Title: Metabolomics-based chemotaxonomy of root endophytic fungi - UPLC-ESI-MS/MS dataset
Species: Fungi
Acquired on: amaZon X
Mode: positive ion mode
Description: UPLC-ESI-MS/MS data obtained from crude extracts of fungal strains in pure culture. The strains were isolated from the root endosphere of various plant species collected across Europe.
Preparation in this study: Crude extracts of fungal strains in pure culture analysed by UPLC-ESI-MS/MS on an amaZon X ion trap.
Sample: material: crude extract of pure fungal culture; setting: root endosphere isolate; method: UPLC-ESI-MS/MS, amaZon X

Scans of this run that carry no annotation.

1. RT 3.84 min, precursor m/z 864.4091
mass: [540.016,541.050,558.037,559.063,576.030,577.032,594.034,792.231,809.460,810.052,810.243,810.888,827.180,828.152,828.358,829.172,844.255,845.208,846.138,846.308,846.556,847.175]
height: [1298,878,3120,1328,1622,826,911,1191,825,3357,1344,882,1096,10000,1825,2947,743,681,9365,2109,720,2325]

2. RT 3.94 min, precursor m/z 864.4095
mass: [328.992,557.977,574.926,575.912,577.956,591.053,625.116,639.022,664.928,711.098,772.343,779.209,792.712,811.130,828.142,828.900,835.210,845.208,845.552,845.839,846.170,847.208]
height: [2971,3074,2074,10000,2939,4666,3184,2061,2612,2825,2654,4739,2632,7490,3562,2344,2124,2301,2305,2153,2795,4939]

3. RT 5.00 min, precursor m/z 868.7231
mass: [380.134,398.138,399.188,400.070,584.985,616.772,632.902,691.147,706.437,707.385,708.380,722.388,722.676,723.372,724.300,724.491,804.221,850.539]
height: [330,6284,1976,431,647,305,476,305,9620,7529,1983,10000,419,7855,1959,959,347,864]

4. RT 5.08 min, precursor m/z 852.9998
mass: [398.139,399.146,706.379,706.633,707.371,707.508,708.401,709.268]
height: [2271,1502,10000,1209,5506,374,1446,397]

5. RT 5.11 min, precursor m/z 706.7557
mass: [366.360,380.151,381.169,398.167,399.113,436.125,477.962,479.080,560.281,561.253,562.222,574.160,587.991,690.135]
height: [704,1164,433,6519,2023,323,1061,416,10000,3315,1172,310,353,534]

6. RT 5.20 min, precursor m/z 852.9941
mass: [398.119,398.246,399.127,474.991,518.966,555.911,564.007,596.178,616.129,618.648,620.993,623.928,637.126,706.389,707.329,707.570,708.457,805.288,806.220,808.526,834.029,851.466]
height: [2403,445,604,998,900,755,644,417,726,666,588,569,456,10000,8134,1651,2461,802,605,404,545,491]

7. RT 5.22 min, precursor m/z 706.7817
mass: [284.928,293.865,398.140,416.897,433.871,446.803,477.992,479.209,490.855,492.878,506.834,509.075,560.126,561.224,594.053,625.834,674.185,676.054,687.142,688.303,689.245,690.278]
height: [3309,1938,5979,3628,3513,2297,5871,2367,9085,2859,2159,10000,9479,6709,2154,6617,2179,3564,4954,3577,1992,2330]

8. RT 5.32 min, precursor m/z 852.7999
mass: [255.053,398.016,398.195,445.991,483.866,504.897,579.893,581.959,582.960,598.906,608.702,609.897,657.928,675.209,706.389,707.438,708.294,708.495,773.116,799.772,816.098,835.246]
height: [674,996,1188,686,1224,880,1205,786,684,1182,1077,887,677,1450,10000,6101,2263,766,1112,731,646,1308]

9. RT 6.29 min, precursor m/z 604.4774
mass: [232.943,353.952,371.951,499.040,500.052,501.040,517.033,527.033,528.107,529.077,540.014,544.102,545.091,556.092,557.052,558.064,568.049,569.048,574.046,576.137,586.104,587.056]
height: [1530,2659,3958,10000,3210,1915,2996,4104,1654,2717,2080,5664,1465,1721,1631,3628,3599,2305,2375,2267,9609,2520]

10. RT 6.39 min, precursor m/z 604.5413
mass: [371.819,471.897,498.941,499.977,500.164,503.928,527.069,528.187,529.072,530.025,533.017,541.025,542.068,545.012,549.928,556.258,558.228,569.024,573.953,576.028,586.047,587.102]
height: [4153,3367,7754,3062,3271,3157,10000,5161,4880,4368,3098,3606,4570,3032,4070,3069,3184,3955,3345,3799,4326,2925]

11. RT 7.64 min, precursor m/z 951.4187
mass: [392.022,441.022,486.010,486.953,488.025,489.141,490.866,606.147,624.084,638.241,676.836,755.334,793.209,814.242,856.178,870.210,907.318,914.117,932.331,933.432,934.376,943.054]
height: [1464,1697,2306,10000,1770,1927,1355,1820,1487,1691,1774,1165,1406,1487,1143,1506,1244,2000,3289,1869,1902,1290]

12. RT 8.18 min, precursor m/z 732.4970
mass: [283.147,318.157,319.128,334.053,346.996,368.959,437.053,437.928,464.997,481.047,500.053,500.979,511.556,513.024,551.133,579.023,644.085,648.397,696.162,713.242,715.251,716.136]
height: [1298,10000,2986,1208,826,1045,801,967,1371,930,1515,946,778,765,1711,733,1726,1628,1620,1060,1138,1727]

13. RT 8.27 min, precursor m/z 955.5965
mass: [468.960,485.053,487.044,488.979,489.967,495.137,774.928,804.336,860.343,891.504,906.498,908.480,908.749,909.391,910.344,920.573,921.417,924.407,936.361,937.268,937.602,939.214]
height: [2054,2372,3118,8330,3589,4880,2179,1913,1884,3406,2781,10000,2268,2759,3806,2137,2053,2051,3467,3679,2615,2090]

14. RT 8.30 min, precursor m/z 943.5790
mass: [465.115,466.088,483.105,483.999,484.225,924.357,925.412,927.443]
height: [1390,426,10000,1099,814,470,375,428]

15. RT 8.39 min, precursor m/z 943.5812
mass: [311.928,361.991,417.147,486.896,530.047,598.835,688.180,772.085,827.303,829.022,871.664,905.273,906.304,909.304,915.210,924.143,924.370,925.235,926.166,927.155,933.897,941.595]
height: [3013,3237,3518,2998,3408,2947,3594,3274,2908,3242,4050,6846,3303,3511,5444,6831,3430,4844,10000,3284,3953,3354]

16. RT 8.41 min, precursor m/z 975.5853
mass: [293.241,490.053,504.905,506.897,509.047,585.198,617.959,662.084,689.049,692.122,727.446,761.991,766.190,781.116,869.053,877.243,922.699,957.435,957.838,958.134,958.556,959.826]
height: [5078,4316,5000,4739,4465,5762,4363,5586,4299,4688,5234,6763,5166,5322,4976,4365,7466,10000,8237,4695,6147,5386]

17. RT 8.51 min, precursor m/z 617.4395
mass: [245.068,271.002,333.048,351.006,443.115,444.106,493.239,494.181,511.250,512.218,513.220,519.247,520.179,537.274,538.296,539.241,555.280,581.272,582.304,599.308,600.285,601.247]
height: [714,546,704,2251,1946,517,2974,659,9551,3088,828,997,619,7266,2338,694,748,1941,718,10000,2766,482]

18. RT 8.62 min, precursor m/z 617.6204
mass: [245.111,332.992,350.969,351.943,443.147,445.182,475.209,493.172,494.240,511.217,512.204,513.146,519.260,520.292,537.250,538.264,555.346,563.237,581.224,582.231,599.265,600.230]
height: [743,748,1211,619,1403,520,533,1528,759,7729,2751,985,771,631,5850,2360,1300,574,2161,645,10000,3269]

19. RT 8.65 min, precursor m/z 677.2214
mass: [245.147,249.073,250.012,314.960,365.272,384.996,387.865,422.084,466.022,487.205,505.181,538.209,540.557,541.104,541.959,559.153,573.148,578.428,627.928,657.278,658.121,658.274]
height: [2656,10000,2124,2502,2058,2539,2367,2369,2015,3662,8105,2307,2227,3835,2815,3235,2732,1991,2218,3003,5142,2125]

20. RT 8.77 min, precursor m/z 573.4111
mass: [223.007,245.116,250.888,302.772,307.026,307.950,339.990,356.934,374.026,457.062,485.157,486.222,493.134,493.527,494.281,504.116,511.234,512.337,553.775,555.025,555.242,557.185]
height: [540,1093,1858,316,7671,510,376,379,807,428,1727,1147,771,341,594,436,10000,2491,428,467,813,378]

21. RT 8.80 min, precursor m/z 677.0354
mass: [249.240,273.053,320.084,381.084,421.897,427.022,471.902,502.116,505.209,508.991,523.272,551.940,556.835,557.414,595.960,599.376,615.272,635.460,657.243,657.465,660.249,666.395]
height: [3252,5410,7808,7432,4851,3630,10000,9443,3230,5400,5376,3938,6255,5757,4729,5542,3213,6572,5249,3542,6274,6396]

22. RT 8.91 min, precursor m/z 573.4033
mass: [324.897,353.930,374.928,449.084,451.147,467.146,468.185,473.022,491.088,493.233,494.125,494.412,511.118,511.524,512.304,513.204,538.334,555.058,555.487,556.231,556.363,557.300]
height: [944,1066,687,871,1223,10000,1611,483,437,3984,1150,689,474,512,482,645,1165,887,690,2172,1001,2134]

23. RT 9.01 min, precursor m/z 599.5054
mass: [244.999,373.070,443.074,444.201,511.227,512.181,513.201,537.262,538.218]
height: [348,313,2131,597,10000,3826,682,2744,934]

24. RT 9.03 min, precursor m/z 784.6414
mass: [282.178,450.932,481.054,488.996,489.151,516.099,572.334,588.959,592.178,639.084,663.334,701.570,703.065,712.129,720.959,738.495,741.222,748.303,765.152,765.642,766.305,766.462]
height: [6167,7363,4954,7134,6670,5942,5439,6509,5615,9131,7725,4829,4858,8276,10000,5322,5098,6392,6064,6436,8247,6309]

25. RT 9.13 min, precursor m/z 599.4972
mass: [244.990,247.866,261.990,314.928,331.975,333.017,354.063,373.209,380.022,383.885,442.164,443.069,443.934,473.803,482.678,493.272,511.124,511.319,512.163,527.991,537.071,537.323]
height: [707,784,848,1764,5200,2812,1088,1091,724,1121,1483,4209,1388,883,1171,1125,10000,4209,6201,1648,747,1963]

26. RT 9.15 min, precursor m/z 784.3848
mass: [335.055,355.991,409.087,486.775,488.944,489.958,505.990,561.084,574.460,640.210,685.225,694.178,695.928,702.092,702.625,703.224,742.305,765.124,765.427,766.272,767.169,767.742]
height: [6211,2539,6016,2693,9761,2440,2347,2659,5044,4543,2354,2893,3108,10000,2859,5444,2820,4604,5947,3774,7300,3423]

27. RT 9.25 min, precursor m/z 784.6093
mass: [252.023,315.959,318.073,358.928,361.336,376.053,380.053,478.240,589.022,627.897,656.522,672.209,701.214,702.267,703.225,711.242,713.230,726.068,739.208,748.210,765.173,766.187]
height: [1224,1293,2744,1105,1083,1021,1006,1213,939,1024,1322,1124,10000,3889,1720,1453,1469,1633,901,938,2396,1197]

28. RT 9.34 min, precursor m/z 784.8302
mass: [325.022,354.303,410.865,418.060,469.054,488.990,499.127,545.959,573.054,591.022,645.928,657.022,684.150,700.766,701.168,702.290,711.304,726.303,751.244,765.210,766.421,767.198]
height: [2042,2603,4185,1937,5117,1885,4661,2155,2681,5132,2281,2676,3020,2698,10000,5020,1891,5811,2208,2517,6699,6885]

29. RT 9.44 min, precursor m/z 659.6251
mass: [334.076,350.920,351.956,484.241,484.970,486.112,494.108,519.430,553.245,554.317,555.243,563.321,570.459,579.357,580.349,581.169,582.123,599.248,630.147,640.244,641.236,642.325]
height: [2437,5894,2401,2515,4019,3440,3848,3635,10000,4158,2578,3186,2900,4973,4089,6890,2452,2634,2598,3093,8276,6479]

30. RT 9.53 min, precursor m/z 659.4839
mass: [289.084,299.710,352.022,359.866,415.213,449.060,466.022,479.960,509.196,534.152,553.165,553.349,581.178,600.055,601.273,613.334,622.115,628.365,640.274,640.898,641.263,642.177]
height: [3018,3569,2471,2537,2444,4414,3816,4724,5210,3010,3857,2406,4819,9307,2319,2441,7070,4580,5630,5962,10000,5864]

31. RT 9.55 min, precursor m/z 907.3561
mass: [332.242,379.897,389.054,423.866,463.054,465.130,466.107,482.991,497.375,607.147,654.210,658.241,673.150,735.085,768.492,787.240,825.383,836.215,842.263,860.375,888.280,889.331]
height: [598,627,771,923,1094,10000,2681,1316,790,674,1045,688,929,1445,995,842,1404,948,632,811,580,928]

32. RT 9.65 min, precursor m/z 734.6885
mass: [326.917,355.053,355.927,374.899,405.952,418.983,457.866,460.897,478.106,479.229,495.178,616.116,648.147,662.388,663.333,663.488,698.393,715.225,716.153,716.344,717.294,717.576]
height: [2025,4517,3389,2893,2491,2351,2507,1982,9907,2837,1949,2274,2018,10000,3667,2007,4407,4619,2185,6045,9023,3228]

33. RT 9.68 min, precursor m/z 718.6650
mass: [203.945,334.085,364.991,383.121,406.148,424.125,442.061,460.127,461.063,461.405,462.088,463.016,577.383,578.458,635.052,677.343,701.530]
height: [2140,314,397,363,499,757,945,10000,2905,304,1147,365,555,483,386,510,399]

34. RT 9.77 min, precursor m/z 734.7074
mass: [274.053,315.928,355.960,369.051,382.948,408.835,426.520,456.183,473.056,479.242,494.085,503.053,521.090,545.303,549.429,573.427,588.304,633.366,662.117,688.960,717.191,717.436]
height: [4224,2910,2483,6299,4646,2737,4009,4392,2866,2766,6309,5942,2426,3184,2279,2349,2191,10000,9014,3042,5010,3843]

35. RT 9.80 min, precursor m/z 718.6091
mass: [225.178,254.866,260.897,265.053,305.147,375.959,442.053,455.034,460.112,461.040,466.959,504.947,521.053,577.361,578.492,616.079,650.460,657.147,699.107,699.483,700.147,701.324]
height: [845,871,854,956,920,945,1111,862,10000,1560,1396,2137,1003,2465,882,1256,957,1338,2251,2729,1450,1915]

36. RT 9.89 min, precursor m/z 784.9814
mass: [319.866,413.866,434.249,489.147,500.210,522.365,555.866,588.022,644.209,683.960,686.028,687.022,711.179,713.374,719.242,723.990,726.115,750.491,765.371,766.557,767.131,776.138]
height: [2908,2859,3604,2996,2471,4241,2620,2184,2186,2230,2581,2375,2319,2725,4463,3948,3879,2717,10000,2253,2661,2642]

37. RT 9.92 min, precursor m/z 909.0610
mass: [462.991,478.022,480.866,544.282,565.054,648.335,653.244,681.557,723.316,756.439,793.053,825.827,838.241,854.666,861.940,862.711,872.492,873.818,889.351,890.645,891.196,891.706]
height: [5791,3376,4060,3457,2979,4568,6270,3577,6665,3025,3389,3398,4062,5908,5791,3206,5288,4946,8242,6909,6465,10000]

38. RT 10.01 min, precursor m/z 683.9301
mass: [199.078,256.985,258.967,270.983,286.973,314.910,330.907,374.989,419.017,420.040,435.011,436.084,464.136,557.156,558.146,597.196,598.195,599.181,648.522,666.552,666.854,667.601]
height: [611,502,683,567,1661,1140,1249,1421,2729,570,972,834,540,2438,1237,3872,3064,961,563,10000,1307,3433]

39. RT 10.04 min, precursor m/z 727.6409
mass: [208.928,300.943,302.959,330.942,354.870,374.971,428.772,435.091,435.937,454.085,463.107,465.084,479.085,509.065,511.116,576.241,586.045,595.960,601.249,641.178,655.226,664.084]
height: [1460,1342,1164,2079,1207,2122,1235,4480,1648,1331,5967,1244,4072,1442,1713,1204,1346,1311,3452,10000,2971,1283]

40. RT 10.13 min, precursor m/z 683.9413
mass: [375.959,418.893,431.022,463.093,464.210,501.142,552.022,557.174,559.022,579.053,580.075,583.062,597.230,613.315,620.270,648.617,666.574,667.461,667.678]
height: [427,749,445,645,335,502,548,656,302,329,410,760,1202,535,795,756,10000,2284,3203]

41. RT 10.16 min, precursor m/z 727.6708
mass: [257.773,269.211,336.931,377.116,412.062,443.053,449.085,475.990,478.959,486.428,490.797,543.022,577.146,641.055,648.155,662.210,680.396,680.746,683.460,685.272,700.154,708.414]
height: [4019,10000,2854,2822,3574,3022,2402,2610,4185,2273,3691,5015,2698,3967,6870,2515,3738,2328,4341,2805,3313,3418]

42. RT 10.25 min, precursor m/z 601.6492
mass: [350.978,459.177,477.112,495.196,496.187,496.344,503.261,521.265,522.191,539.223,565.258,566.228,583.261,584.287,585.072]
height: [1178,427,1324,2156,385,343,1111,1128,493,337,1980,320,10000,3269,603]

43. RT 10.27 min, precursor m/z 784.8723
mass: [263.022,330.897,389.960,434.959,436.022,486.084,491.994,508.147,522.256,532.147,544.089,581.147,660.272,703.056,723.355,739.053,754.280,765.339,766.022,767.476,769.709,783.360]
height: [3770,4131,3591,3987,6997,3882,4585,4214,4741,3811,3921,3582,3718,6914,4006,5713,4666,8911,4065,8252,4343,10000]

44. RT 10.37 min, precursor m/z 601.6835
mass: [212.960,245.053,346.991,350.873,361.835,389.027,393.990,404.924,428.061,499.366,519.533,521.209,522.197,540.022,565.332,567.180,579.253,582.112,582.427,583.216,583.387,584.223]
height: [898,934,1246,1620,1448,1322,1351,923,1317,1816,1965,2607,922,1754,1104,908,1155,823,2489,10000,2539,1708]

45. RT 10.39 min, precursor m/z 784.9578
mass: [325.959,378.024,395.211,503.203,515.305,520.834,528.053,574.307,579.118,589.172,612.365,656.329,684.303,702.930,735.210,765.175,765.604,766.201,767.012,767.286,767.584,768.085]
height: [6743,5669,9307,6475,5962,5059,5449,4717,6357,5239,4746,4800,4619,6440,5439,9019,6592,10000,6440,4712,9028,5171]

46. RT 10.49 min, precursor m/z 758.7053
mass: [302.084,381.017,461.209,480.053,491.869,497.147,503.180,541.960,564.929,575.459,578.492,658.179,673.818,674.430,675.010,677.341,686.307,704.959,711.331,739.284,739.745,740.553]
height: [3503,3865,4277,3374,3435,3301,6685,5957,7725,3938,3645,4412,3862,6660,9146,6431,5679,3337,7217,10000,3694,3818]

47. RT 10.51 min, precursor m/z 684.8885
mass: [282.044,375.304,441.045,639.310,648.510,666.619,667.509,667.702,668.613]
height: [311,359,379,302,1537,10000,3599,1304,1422]

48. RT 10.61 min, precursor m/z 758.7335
mass: [283.209,314.022,314.961,419.928,434.803,477.904,508.084,532.990,547.116,549.147,563.991,578.398,617.334,618.240,644.240,660.210,675.098,675.464,712.182,739.265,740.352,742.398]
height: [4417,3462,3113,2664,3718,10000,3843,2798,2250,3892,5610,3037,2258,2266,2203,2644,6572,2493,3398,4116,6953,2290]

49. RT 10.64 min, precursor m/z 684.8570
mass: [489.022,648.560,649.375,649.610,650.499,666.578,667.626,668.640,683.272]
height: [420,1011,366,488,423,10000,5073,839,341]

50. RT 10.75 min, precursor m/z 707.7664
mass: [349.428,412.972,432.960,525.104,526.059,527.013,538.226,565.556,575.252,619.366,637.308,638.321,662.272,663.303,671.305,675.303,689.242]
height: [306,756,301,10000,3900,673,406,311,563,364,316,653,365,362,327,354,330]

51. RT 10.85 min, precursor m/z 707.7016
mass: [235.022,242.866,246.991,377.959,391.900,408.934,427.897,434.995,457.241,511.179,525.110,559.914,565.373,593.116,608.272,624.073,624.990,638.271,663.147,688.345,690.209,698.522]
height: [3883,4067,6274,4554,3810,7816,6697,5528,5710,5505,10000,6410,4252,6060,5801,4056,4575,5214,3649,7616,4092,3872]

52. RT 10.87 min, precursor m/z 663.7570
mass: [243.053,247.990,334.897,407.957,454.865,463.085,466.303,476.271,481.019,483.076,495.017,523.399,524.350,524.714,580.002,608.492,617.150,619.079,619.240,644.268,646.296,647.183]
height: [1296,1482,1846,2152,1226,1530,1546,1316,7088,1725,2179,10000,2029,1458,3049,1231,1536,1505,1579,1714,1249,1963]

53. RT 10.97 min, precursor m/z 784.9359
mass: [514.241,515.209,526.053,528.379,529.397,563.183,584.248,616.118,651.272,666.272,684.229,701.830,702.280,703.009,722.553,738.196,748.459,753.392,765.294,766.400,768.084,768.463]
height: [3789,4229,4719,3923,3906,3694,5864,3442,8149,5210,5308,7051,3997,7290,4458,5898,6299,5269,10000,9756,3950,4824]

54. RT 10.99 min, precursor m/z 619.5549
mass: [176.959,286.803,289.803,333.897,350.897,370.990,431.928,433.116,473.835,477.156,519.429,520.022,535.922,536.708,536.969,560.085,584.490,599.990,600.187,600.370,601.254,603.074]
height: [4150,4771,3169,4368,2795,2959,2576,4194,3853,2795,5156,4309,10000,9272,5625,3770,2527,2418,3660,3655,3154,3818]

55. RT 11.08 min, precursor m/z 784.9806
mass: [308.991,391.774,511.065,512.124,519.036,521.251,522.181,528.866,573.406,613.153,614.754,670.366,683.921,701.151,702.798,703.176,710.215,765.276,766.143,767.266,768.374,783.429]
height: [3425,5947,5679,5332,3381,10000,3293,3201,6416,4143,3228,3447,5874,3416,5879,5527,4521,4707,4563,5605,3306,4314]

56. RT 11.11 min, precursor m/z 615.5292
mass: [291.084,326.803,329.022,335.124,337.152,385.090,392.210,400.084,415.010,450.209,452.929,467.303,488.022,505.194,533.180,543.316,545.313,546.241,596.298,597.338,597.398,598.403]
height: [1726,1697,3259,2047,4304,2014,1709,1982,2671,1700,1904,3560,2664,1774,1924,2285,1890,2163,2440,10000,1754,8364]

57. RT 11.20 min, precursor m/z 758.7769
mass: [241.024,478.103,486.085,504.303,524.053,547.188,576.447,585.303,603.553,625.771,657.272,660.269,675.126,675.332,677.803,678.250,680.336,711.241,739.450,740.208,741.284,742.147]
height: [1411,3757,1234,1257,1536,3608,1108,1172,1731,1046,1110,1182,4788,1663,1094,10000,1147,1027,2991,1812,1288,1558]

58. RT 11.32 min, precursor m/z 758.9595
mass: [323.929,326.935,354.990,381.022,406.960,417.866,503.058,507.234,522.084,524.991,547.097,549.178,575.460,617.366,636.214,675.360,711.242,724.709,726.148,739.362,740.406,741.364]
height: [2654,1667,2289,1055,1769,1067,2054,1130,1002,994,10000,1782,1302,1143,1091,2000,2554,1984,1362,2179,1434,1259]

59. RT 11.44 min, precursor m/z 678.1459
mass: [242.084,328.728,328.980,330.016,444.779,460.650,462.892,465.077,481.064,482.028,483.128,508.340,574.116,579.063,597.025,597.223,598.156,630.054,643.256,658.564,660.061,661.169]
height: [1144,803,4522,807,923,923,3937,1786,10000,1613,3382,935,830,1634,1490,2354,2504,1597,4165,775,1457,5909]

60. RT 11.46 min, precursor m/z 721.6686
mass: [365.929,395.147,420.053,448.179,465.760,466.982,525.149,556.147,579.431,631.491,637.338,638.363,639.160,639.999,640.141,641.502,678.241,701.247,702.183,703.242,703.527,703.945]
height: [2700,2634,2421,3404,3836,3838,9484,4031,2724,2505,6233,8272,10000,3736,2334,3867,2591,3124,6207,2771,3393,3098]

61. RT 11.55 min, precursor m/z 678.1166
mass: [235.972,328.709,328.945,350.044,350.276,353.984,461.004,463.123,464.251,465.102,467.046,481.012,549.096,563.129,597.156,597.946,598.172,599.207,632.178,659.290,661.347,676.017]
height: [2080,2068,2671,2151,2673,3096,5273,2366,2708,3513,2428,6689,2534,3091,10000,2401,4246,2042,2822,2515,6421,3726]

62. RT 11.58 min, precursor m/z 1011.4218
mass: [481.118,482.129,553.110,554.100]
height: [3413,523,10000,2336]

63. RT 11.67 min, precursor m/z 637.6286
mass: [301.016,302.995,335.009,337.126,338.231,355.397,357.031,359.086,360.059,407.147,438.834,458.053,509.116,511.953,590.306,600.194,614.692,617.245,617.943,618.302,619.396,635.193]
height: [4282,1274,701,3569,1031,536,10000,5464,513,728,841,602,919,1045,572,1093,964,764,913,1602,1107,883]
